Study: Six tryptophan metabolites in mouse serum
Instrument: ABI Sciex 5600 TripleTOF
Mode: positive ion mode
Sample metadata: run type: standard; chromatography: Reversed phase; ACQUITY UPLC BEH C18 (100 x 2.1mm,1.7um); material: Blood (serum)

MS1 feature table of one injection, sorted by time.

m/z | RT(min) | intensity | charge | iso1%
396.2632 | 5.11 | 1.3e2 | - | -
107.9507 | 5.11 | 1.3e2 | - | -
141.0012 | 5.11 | 1.3e2 | - | -
262.9136 | 5.11 | 1.2e2 | - | -
360.2095 | 5.11 | 1.1e2 | - | -
410.2854 | 5.11 | 9.6e1 | - | -
237.8651 | 5.11 | 8.2e1 | - | -
116.9752 | 5.11 | 7.7e1 | - | -
239.2384 | 5.11 | 5.5e1 | - | -
235.1714 | 5.11 | 5.5e1 | - | -
99.9476 | 5.11 | 5.3e1 | - | -
126.9643 | 5.15 | 1.9e2 | - | -
193.1221 | 5.15 | 6.2e1 | - | -
155.0021 | 5.15 | 6.1e1 | - | -
191.1051 | 5.15 | 5.7e1 | - | -
269.1009 | 5.15 | 4.7e1 | - | -
265.8597 | 5.15 | 4.3e1 | - | -
130.1589 | 5.23 | 4.9e2 | - | -
357.1505 | 5.23 | 5.0e1 | - | -
390.2590 | 5.27 | 1.1e2 | - | -
229.0696 | 5.27 | 7.5e1 | - | -
230.8923 | 5.27 | 6.9e1 | - | -
351.1014 | 5.27 | 6.4e1 | - | -
297.1311 | 5.27 | 5.9e1 | - | -
157.9672 | 5.27 | 5.7e1 | - | -
186.9812 | 5.27 | 5.5e1 | - | -
329.1933 | 5.31 | 4.8e2 | - | -
279.0923 | 5.31 | 2.5e2 | - | -
225.1077 | 5.31 | 2.3e2 | - | -
425.3123 | 5.31 | 2.3e2 | - | -
182.9863 | 5.31 | 2.2e2 | - | -
309.2043 | 5.31 | 2.0e2 | - | -
374.2239 | 5.31 | 1.5e2 | - | -
121.0647 | 5.31 | 1.4e2 | - | -
119.0866 | 5.31 | 1.4e2 | - | -
140.9616 | 5.31 | 1.4e2 | - | -
445.1270 | 5.31 | 1.4e2 | - | -
195.0991 | 5.31 | 1.3e2 | - | -
69.0114 | 5.31 | 1.3e2 | - | -
209.9377 | 5.31 | 1.3e2 | - | -
234.0986 | 5.31 | 1.2e2 | - | -
267.1196 | 5.31 | 1.2e2 | - | -
141.0703 | 5.31 | 1.1e2 | - | -
215.0889 | 5.31 | 1.1e2 | - | -
205.0872 | 5.31 | 1.1e2 | - | -
73.5325 | 5.31 | 1.1e2 | - | -
123.9642 | 5.31 | 1.1e2 | - | -
97.0299 | 5.31 | 9.5e1 | - | -
315.1425 | 5.31 | 9.1e1 | - | -
109.1012 | 5.31 | 8.0e1 | - | -
301.0753 | 5.31 | 6.7e1 | - | -
241.2527 | 5.31 | 6.0e1 | - | -
231.1603 | 5.31 | 5.9e1 | - | -
195.1229 | 5.31 | 5.4e1 | - | -
216.1290 | 5.35 | 6.2e1 | - | -
253.8360 | 5.35 | 5.4e1 | - | -
241.0687 | 5.35 | 5.0e1 | - | -
153.0910 | 5.39 | 9.0e1 | - | -
155.1052 | 5.39 | 7.5e1 | - | -
53.9396 | 5.39 | 3.6e1 | - | -
139.1112 | 5.43 | 5.5e1 | - | -
409.2850 | 5.47 | 1.4e2 | - | -
337.2239 | 5.47 | 1.3e2 | - | -
301.1403 | 5.47 | 1.2e2 | - | -
426.3105 | 5.47 | 1.0e2 | - | -
484.3552 | 5.47 | 9.6e1 | - | -
111.9678 | 5.47 | 8.3e1 | - | -
302.1668 | 5.47 | 5.0e1 | - | -
299.1472 | 5.51 | 2.7e2 | - | -
135.9450 | 5.51 | 1.4e2 | - | -
251.1259 | 5.51 | 1.3e2 | - | -
213.0742 | 5.51 | 1.1e2 | - | -
349.1840 | 5.55 | 8.2e2 | - | -
115.0749 | 5.55 | 2.2e2 | - | -
445.2791 | 5.55 | 1.0e2 | - | -
392.8170 | 5.55 | 7.2e1 | - | -
237.8633 | 5.55 | 5.9e1 | - | -
459.2574 | 5.62 | 9.4e1 | - | -
313.1452 | 5.66 | 1.9e2 | - | -
271.1156 | 5.66 | 1.7e2 | - | -
371.3170 | 5.66 | 1.5e2 | - | -
483.3526 | 5.66 | 1.3e2 | - | -
183.1008 | 5.66 | 1.1e2 | - | -
429.2457 | 5.66 | 1.1e2 | - | -
352.2370 | 5.66 | 1.0e2 | - | -
193.9209 | 5.66 | 9.0e1 | - | -
299.1113 | 5.66 | 7.9e1 | - | -
158.0026 | 5.66 | 6.5e1 | - | -
281.1025 | 5.66 | 6.2e1 | - | -
495.3179 | 5.66 | 5.9e1 | - | -
139.0756 | 5.66 | 5.4e1 | - | -
473.2735 | 5.66 | 4.5e1 | - | -
121.9676 | 5.66 | 4.1e1 | - | -
447.2934 | 5.70 | 3.0e2 | - | -
293.1965 | 5.70 | 2.6e2 | - | -
195.1008 | 5.70 | 1.9e2 | - | -
207.0998 | 5.70 | 1.8e2 | - | -
87.9243 | 5.70 | 1.7e2 | - | -
214.1152 | 5.70 | 1.6e2 | - | -
284.8385 | 5.70 | 1.5e2 | - | -
289.1263 | 5.70 | 1.3e2 | - | -
153.1278 | 5.70 | 9.2e1 | - | -
174.9552 | 5.70 | 9.0e1 | - | -
436.3428 | 5.70 | 7.8e1 | - | -
314.9088 | 5.70 | 7.7e1 | - | -
144.9830 | 5.70 | 7.5e1 | - | -
225.9130 | 5.70 | 7.5e1 | - | -
117.9596 | 5.70 | 6.2e1 | - | -
200.0972 | 5.70 | 5.3e1 | - | -
189.9275 | 5.70 | 5.1e1 | - | -
171.0996 | 5.74 | 2.6e2 | - | -
283.1162 | 5.74 | 7.4e1 | - | -
231.1560 | 5.74 | 5.8e1 | - | -
170.0966 | 5.74 | 3.0e1 | - | -
303.8875 | 5.82 | 9.0e1 | - | -
362.2449 | 5.86 | 2.7e2 | - | -
517.2957 | 5.86 | 1.2e2 | - | -
229.1057 | 5.86 | 1.2e2 | - | -
158.1549 | 5.86 | 9.0e1 | - | -
210.9322 | 5.86 | 8.9e1 | - | -
247.8934 | 5.86 | 8.5e1 | - | -
161.9706 | 5.86 | 7.7e1 | - | -
230.8916 | 5.86 | 5.8e1 | - | -
136.1116 | 5.86 | 5.1e1 | - | -
103.9572 | 5.86 | 4.7e1 | - | -
187.0736 | 5.86 | 4.2e1 | - | -
126.9642 | 5.90 | 2.0e2 | - | -
251.1840 | 5.90 | 1.8e2 | - | -
209.9381 | 5.90 | 1.8e2 | - | -
209.1172 | 5.90 | 1.7e2 | - | -
99.9684 | 5.90 | 1.6e2 | - | -
160.9634 | 5.90 | 1.5e2 | - | -
125.9649 | 5.90 | 1.4e2 | - | -
185.9229 | 5.90 | 1.4e2 | - | -
316.1804 | 5.90 | 1.4e2 | - | -
287.1485 | 5.90 | 1.1e2 | - | -
265.8634 | 5.90 | 1.0e2 | - | -
165.0895 | 5.90 | 9.9e1 | - | -
150.1275 | 5.90 | 9.4e1 | - | -
253.9115 | 5.90 | 9.2e1 | - | -
511.3465 | 5.90 | 8.7e1 | - | -
127.0748 | 5.90 | 8.7e1 | - | -
225.1114 | 5.90 | 8.7e1 | - | -
91.0538 | 5.90 | 8.6e1 | - | -
181.0868 | 5.90 | 6.9e1 | - | -
141.0714 | 5.90 | 5.0e1 | - | -
272.8799 | 5.94 | 9.3e1 | - | -
393.2119 | 5.98 | 7.0e2 | - | -
272.1564 | 6.02 | 6.4e1 | - | -
271.1137 | 6.06 | 1.2e2 | - | -
355.0720 | 6.06 | 1.1e2 | - | -
216.1298 | 6.06 | 1.0e2 | - | -
392.8171 | 6.06 | 1.0e2 | - | -
415.2297 | 6.06 | 1.0e2 | - | -
153.1277 | 6.06 | 6.3e1 | - | -
186.9230 | 6.06 | 5.7e1 | - | -
167.1067 | 6.06 | 4.9e1 | - | -
373.2210 | 6.10 | 5.5e2 | - | -
453.3036 | 6.10 | 2.9e2 | - | -
223.9885 | 6.10 | 2.3e2 | - | -
425.3115 | 6.10 | 2.1e2 | - | -
336.1315 | 6.10 | 1.9e2 | - | -
223.0952 | 6.10 | 1.7e2 | - | -
396.2607 | 6.10 | 1.6e2 | - | -
120.9684 | 6.10 | 1.4e2 | - | -
89.5075 | 6.10 | 1.4e2 | - | -
155.0700 | 6.10 | 1.2e2 | - | -
327.0783 | 6.10 | 1.2e2 | - | -
262.8583 | 6.10 | 1.1e2 | - | -
365.1410 | 6.10 | 9.9e1 | - | -
236.1679 | 6.10 | 8.0e1 | - | -
253.1054 | 6.10 | 7.2e1 | - | -
141.0909 | 6.10 | 6.2e1 | - | -
302.1675 | 6.10 | 4.5e1 | - | -
74.9315 | 6.10 | 4.5e1 | - | -
373.1018 | 6.18 | 9.1e1 | - | -
181.9263 | 6.18 | 6.5e1 | - | -
126.9689 | 6.22 | 1.5e2 | - | -
483.3500 | 6.22 | 1.3e2 | - | -
332.2129 | 6.22 | 1.0e2 | - | -
219.8993 | 6.22 | 9.8e1 | - | -
287.1459 | 6.22 | 9.5e1 | - | -
301.1416 | 6.22 | 6.7e1 | - | -
257.1007 | 6.22 | 6.7e1 | - | -
431.2617 | 6.26 | 4.0e2 | - | -
413.2663 | 6.26 | 3.8e2 | - | -
467.3242 | 6.26 | 3.1e2 | - | -
417.2472 | 6.26 | 3.1e2 | - | -
511.3478 | 6.26 | 3.0e2 | - | -
395.2634 | 6.26 | 2.6e2 | - | -
269.1370 | 6.26 | 2.6e2 | - | -
304.8950 | 6.26 | 2.1e2 | - | -
153.0537 | 6.26 | 2.0e2 | - | -
56.0486 | 6.26 | 1.4e2 | - | -
316.1805 | 6.26 | 1.2e2 | - | -
134.0814 | 6.26 | 7.7e1 | - | -
173.0791 | 6.30 | 2.3e2 | - | -
459.2599 | 6.30 | 1.8e2 | - | -
271.2627 | 6.30 | 1.6e2 | - | -
296.8635 | 6.30 | 1.5e2 | - | -
267.1204 | 6.30 | 1.0e2 | - | -
475.2894 | 6.30 | 8.7e1 | - | -
288.9223 | 6.30 | 8.6e1 | - | -
277.8640 | 6.30 | 8.5e1 | - | -
184.8850 | 6.30 | 7.7e1 | - | -
60.0804 | 6.30 | 3.7e1 | - | -
387.2010 | 6.34 | 9.7e1 | - | -
437.2363 | 6.38 | 7.3e2 | - | -
241.0755 | 6.38 | 5.1e2 | - | -
432.2814 | 6.38 | 2.4e2 | - | -
155.0024 | 6.38 | 1.3e2 | - | -
52.0058 | 6.38 | 5.3e1 | - | -
313.1640 | 6.42 | 3.3e2 | - | -
299.1114 | 6.42 | 1.0e2 | - | -
213.0761 | 6.42 | 9.7e1 | - | -
209.0788 | 6.42 | 7.7e1 | - | -
181.0848 | 6.42 | 6.9e1 | - | -
68.4954 | 6.42 | 4.8e1 | - | -
303.1417 | 6.42 | 4.6e1 | - | -
517.3017 | 6.46 | 2.4e2 | - | -
169.0864 | 6.46 | 2.3e2 | - | -
101.0589 | 6.46 | 2.0e2 | - | -
258.8876 | 6.46 | 1.7e2 | - | -
181.9269 | 6.46 | 1.6e2 | - | -
369.1942 | 6.46 | 1.5e2 | - | -
77.9978 | 6.46 | 1.4e2 | - | -
245.0784 | 6.46 | 1.2e2 | - | -
228.0875 | 6.46 | 1.2e2 | - | -
330.2029 | 6.46 | 1.2e2 | - | -
269.1015 | 6.46 | 1.1e2 | - | -
179.1081 | 6.46 | 1.1e2 | - | -
140.9624 | 6.46 | 9.5e1 | - | -
195.1223 | 6.46 | 9.3e1 | - | -
454.3048 | 6.46 | 8.6e1 | - | -
286.1347 | 6.46 | 6.7e1 | - | -
343.1754 | 6.50 | 3.6e2 | 1 | 26
371.2030 | 6.50 | 2.4e2 | - | -
184.9244 | 6.50 | 2.4e2 | - | -
223.9878 | 6.50 | 2.3e2 | - | -
410.2793 | 6.50 | 1.1e2 | - | -
341.0949 | 6.50 | 1.1e2 | - | -
249.1862 | 6.50 | 9.8e1 | - | -
135.9266 | 6.50 | 9.7e1 | - | -
91.0538 | 6.50 | 7.9e1 | - | -
267.1244 | 6.50 | 7.9e1 | - | -
211.0957 | 6.54 | 1.1e2 | - | -
525.3628 | 6.54 | 7.3e1 | - | -
191.1055 | 6.54 | 5.0e1 | - | -
191.0684 | 6.57 | 1.2e2 | - | -
156.0430 | 6.61 | 1.7e2 | - | -
205.0861 | 6.61 | 1.3e2 | - | -
445.2789 | 6.61 | 1.2e2 | - | -
432.2751 | 6.61 | 1.1e2 | - | -
505.3372 | 6.61 | 1.0e2 | - | -
295.8540 | 6.61 | 9.8e1 | - | -
144.9819 | 6.61 | 6.2e1 | - | -
436.3447 | 6.61 | 4.8e1 | - | -
275.1617 | 6.65 | 5.1e2 | - | -
489.3014 | 6.65 | 2.5e2 | - | -
185.1155 | 6.65 | 2.1e2 | - | -
223.0949 | 6.65 | 1.9e2 | - | -
181.9251 | 6.65 | 1.9e2 | - | -
409.2817 | 6.65 | 1.9e2 | - | -
210.9302 | 6.65 | 1.9e2 | - | -
62.0242 | 6.65 | 1.7e2 | - | -
279.1597 | 6.65 | 1.6e2 | - | -
193.0832 | 6.65 | 1.4e2 | - | -
186.9260 | 6.65 | 1.4e2 | - | -
123.9645 | 6.65 | 1.3e2 | - | -
373.0968 | 6.65 | 1.3e2 | - | -
247.8922 | 6.65 | 1.3e2 | - | -
115.0754 | 6.65 | 1.2e2 | - | -
384.3077 | 6.65 | 1.1e2 | - | -
355.1089 | 6.65 | 1.0e2 | - | -
150.1286 | 6.65 | 9.9e1 | - | -
141.0720 | 6.65 | 9.6e1 | - | -
56.0492 | 6.65 | 9.0e1 | - | -
253.9092 | 6.65 | 8.5e1 | - | -
253.1025 | 6.65 | 8.5e1 | - | -
123.0816 | 6.65 | 7.4e1 | - | -
158.1541 | 6.65 | 6.7e1 | - | -
199.1312 | 6.69 | 1.4e2 | - | -
390.2546 | 6.69 | 9.4e1 | - | -
239.1256 | 6.69 | 4.9e1 | - | -
245.1006 | 6.73 | 8.7e1 | - | -
153.0915 | 6.77 | 5.4e1 | - | -
256.0818 | 6.81 | 1.2e2 | - | -
414.2692 | 6.81 | 9.8e1 | - | -
251.1263 | 6.81 | 8.8e1 | - | -
299.1132 | 6.81 | 6.6e1 | - | -
183.9243 | 6.81 | 6.5e1 | - | -
135.9449 | 6.81 | 5.8e1 | - | -
275.8901 | 6.85 | 3.1e2 | - | -
363.0760 | 6.85 | 2.9e2 | - | -
271.1168 | 6.85 | 2.2e2 | - | -
201.0741 | 6.85 | 2.0e2 | - | -
153.1268 | 6.85 | 1.9e2 | - | -
221.1528 | 6.85 | 1.9e2 | - | -
241.8852 | 6.85 | 1.9e2 | - | -
475.2809 | 6.85 | 1.7e2 | - | -
111.0098 | 6.85 | 1.6e2 | - | -
183.1000 | 6.85 | 1.3e2 | - | -
361.2366 | 6.85 | 1.2e2 | - | -
56.9414 | 6.85 | 9.6e1 | - | -
302.1667 | 6.85 | 8.8e1 | - | -
141.0909 | 6.85 | 7.6e1 | - | -
387.2017 | 6.89 | 5.6e1 | - | -
54.4969 | 6.89 | 4.9e1 | - | -
287.8862 | 6.89 | 4.5e1 | - | -
107.0860 | 6.89 | 3.2e1 | - | -
533.3313 | 6.93 | 7.9e1 | - | -
206.0810 | 6.97 | 8.8e2 | - | -
251.1856 | 6.97 | 1.2e2 | - | -
253.9090 | 7.01 | 1.2e2 | - | -
321.1331 | 7.01 | 1.0e2 | - | -
111.0800 | 7.01 | 1.0e2 | - | -
191.1042 | 7.01 | 9.0e1 | - | -
355.0719 | 7.01 | 8.6e1 | - | -
239.1272 | 7.01 | 8.5e1 | - | -
257.0980 | 7.01 | 8.2e1 | - | -
330.1923 | 7.01 | 8.0e1 | - | -
392.8169 | 7.01 | 7.9e1 | - | -
299.1107 | 7.01 | 7.6e1 | - | -
517.2975 | 7.01 | 6.9e1 | - | -
181.1214 | 7.01 | 5.6e1 | - | -
354.9318 | 7.01 | 4.6e1 | - | -
75.0430 | 7.01 | 3.8e1 | - | -
335.1251 | 7.05 | 5.1e2 | 1 | 30
288.9212 | 7.05 | 2.6e2 | - | -
393.2965 | 7.05 | 2.6e2 | - | -
61.0071 | 7.05 | 2.3e2 | - | -
372.1014 | 7.05 | 2.3e2 | - | -
161.0134 | 7.05 | 1.9e2 | - | -
273.1008 | 7.05 | 1.8e2 | - | -
536.1697 | 7.05 | 1.7e2 | - | -
139.9636 | 7.05 | 1.6e2 | - | -
90.5074 | 7.05 | 1.5e2 | - | -
234.0972 | 7.05 | 1.3e2 | - | -
209.0798 | 7.05 | 1.3e2 | - | -
73.5318 | 7.05 | 8.5e1 | - | -
287.1082 | 7.05 | 8.4e1 | - | -
255.8345 | 7.05 | 7.9e1 | - | -
109.1009 | 7.05 | 7.8e1 | - | -
158.0030 | 7.05 | 6.2e1 | - | -
412.2874 | 7.05 | 5.8e1 | - | -
184.9237 | 7.05 | 5.1e1 | - | -
253.1804 | 7.09 | 6.7e1 | - | -
235.1681 | 7.09 | 5.9e1 | - | -
55.0080 | 7.13 | 2.9e2 | - | -
426.3112 | 7.13 | 8.3e1 | - | -
174.9541 | 7.13 | 5.0e1 | - | -
121.9682 | 7.13 | 4.5e1 | - | -
162.0549 | 7.17 | 5.7e2 | - | -
239.0888 | 7.17 | 5.7e2 | - | -
217.1058 | 7.17 | 2.4e2 | - | -
52.0053 | 7.17 | 3.6e1 | - | -
182.1890 | 7.21 | 3.0e2 | - | -
323.1515 | 7.21 | 2.2e2 | - | -
336.1276 | 7.21 | 1.4e2 | - | -
261.1316 | 7.21 | 1.4e2 | - | -
304.8913 | 7.21 | 1.3e2 | - | -
487.2873 | 7.21 | 1.1e2 | - | -
249.1097 | 7.21 | 1.1e2 | - | -
267.1200 | 7.21 | 8.7e1 | - | -
181.0836 | 7.21 | 8.5e1 | - | -
547.3463 | 7.21 | 7.1e1 | - | -
229.1043 | 7.21 | 6.9e1 | - | -
155.1069 | 7.21 | 6.2e1 | - | -
233.0768 | 7.21 | 4.4e1 | - | -
83.9397 | 7.25 | 2.6e2 | - | -
287.1451 | 7.25 | 2.5e2 | - | -
397.1892 | 7.25 | 2.1e2 | - | -
138.9733 | 7.25 | 1.9e2 | - | -
294.8647 | 7.25 | 1.7e2 | - | -
110.9602 | 7.25 | 1.7e2 | - | -
315.1424 | 7.25 | 1.7e2 | - | -
209.9367 | 7.25 | 1.6e2 | - | -
467.3186 | 7.25 | 1.6e2 | - | -
429.2435 | 7.25 | 1.5e2 | - | -
303.8845 | 7.25 | 1.5e2 | - | -
309.1320 | 7.25 | 1.3e2 | - | -
295.8556 | 7.25 | 1.1e2 | - | -
453.3036 | 7.25 | 1.1e2 | - | -
155.0684 | 7.25 | 1.0e2 | - | -
115.9368 | 7.25 | 9.4e1 | - | -
214.9158 | 7.25 | 8.4e1 | - | -
272.8788 | 7.25 | 8.2e1 | - | -
98.9840 | 7.25 | 7.6e1 | - | -
197.1163 | 7.25 | 7.0e1 | - | -
301.0752 | 7.29 | 6.7e1 | - | -
345.1861 | 7.29 | 6.1e1 | - | -
243.8861 | 7.29 | 4.9e1 | - | -
118.0652 | 7.33 | 3.7e2 | - | -
187.9250 | 7.33 | 7.9e1 | - | -
358.1998 | 7.37 | 1.5e2 | - | -
230.8906 | 7.37 | 6.4e1 | - | -
262.8576 | 7.37 | 6.2e1 | - | -
199.1303 | 7.41 | 1.6e2 | - | -
453.3078 | 7.41 | 1.5e2 | - | -
293.1949 | 7.41 | 1.5e2 | - | -
